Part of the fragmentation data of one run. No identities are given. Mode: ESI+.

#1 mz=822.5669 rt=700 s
{158.968, 1};{216.922, 3};{226.951, 2};{371.239, 1};{686.806, 6};{687.135, 4};{687.477, 3};{687.810, 1};{822.570, 100}

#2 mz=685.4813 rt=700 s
{216.923, 57};{313.196, 60};{371.240, 48};{380.236, 32};{389.252, 55};{409.270, 60};{438.289, 90};{447.290, 58};{467.303, 54};{563.374, 69};{679.457, 100};{681.801, 32}

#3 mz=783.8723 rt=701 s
{129.988, 2};{216.921, 2};{226.950, 3};{686.806, 6};{687.133, 6};{687.467, 3};{764.532, 2};{781.197, 3};{782.147, 2};{782.187, 2};{783.872, 100}

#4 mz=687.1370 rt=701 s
{686.131, 1};{686.458, 1};{686.802, 89};{687.032, 1};{687.137, 100};{687.471, 63}

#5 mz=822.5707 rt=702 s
{158.962, 2};{200.950, 1};{216.921, 1};{226.950, 3};{265.958, 1};{337.104, 2};{686.807, 6};{687.134, 5};{687.474, 2};{687.808, 3};{822.568, 100}

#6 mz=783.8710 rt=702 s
{158.959, 1};{216.922, 3};{226.951, 3};{338.115, 1};{686.801, 5};{687.134, 6};{687.473, 5};{687.804, 2};{781.193, 2};{782.171, 1};{783.876, 100}

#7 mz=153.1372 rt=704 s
{98.083, 4};{111.090, 4};{125.107, 10};{153.137, 100}

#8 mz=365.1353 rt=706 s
{90.974, 32};{129.984, 5};{158.965, 12};{226.949, 5};{243.097, 13};{365.134, 100}

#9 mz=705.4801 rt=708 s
{90.975, 4};{129.985, 7};{158.965, 7};{216.923, 6};{226.949, 18};{265.962, 6};{266.945, 3};{365.136, 15};{366.137, 6};{661.484, 4};{686.804, 95};{687.136, 100};{687.474, 70};{687.799, 16};{688.137, 6};{703.494, 3};{705.480, 96}

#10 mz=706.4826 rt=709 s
{158.964, 2};{226.950, 2};{337.099, 2};{365.136, 5};{366.139, 2};{409.264, 1};{566.854, 1};{681.471, 2};{686.802, 36};{687.135, 34};{687.471, 19};{687.807, 10};{688.136, 3};{704.342, 1};{704.616, 1};{706.484, 100}

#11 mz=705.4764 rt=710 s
{158.959, 4};{226.951, 12};{265.961, 3};{268.967, 3};{337.110, 3};{365.133, 15};{686.802, 62};{687.136, 76};{687.466, 41};{687.810, 15};{688.142, 4};{702.304, 3};{703.522, 3};{705.477, 100}

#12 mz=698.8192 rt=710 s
{129.985, 9};{139.075, 6};{158.964, 10};{226.951, 22};{265.956, 6};{351.224, 5};{380.252, 7};{409.259, 8};{437.274, 8};{467.813, 6};{681.138, 6};{696.133, 61};{696.468, 100};{696.711, 5};{696.802, 57};{696.952, 10};{697.138, 35}

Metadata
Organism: Homo sapiens
Mass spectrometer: maXis
Sample: material: rectal swab; clinical group: pregnant; treatment: before probiotic supplement; method: C18 RP-UHPLC, positive, Bruker maXis Impact
Project: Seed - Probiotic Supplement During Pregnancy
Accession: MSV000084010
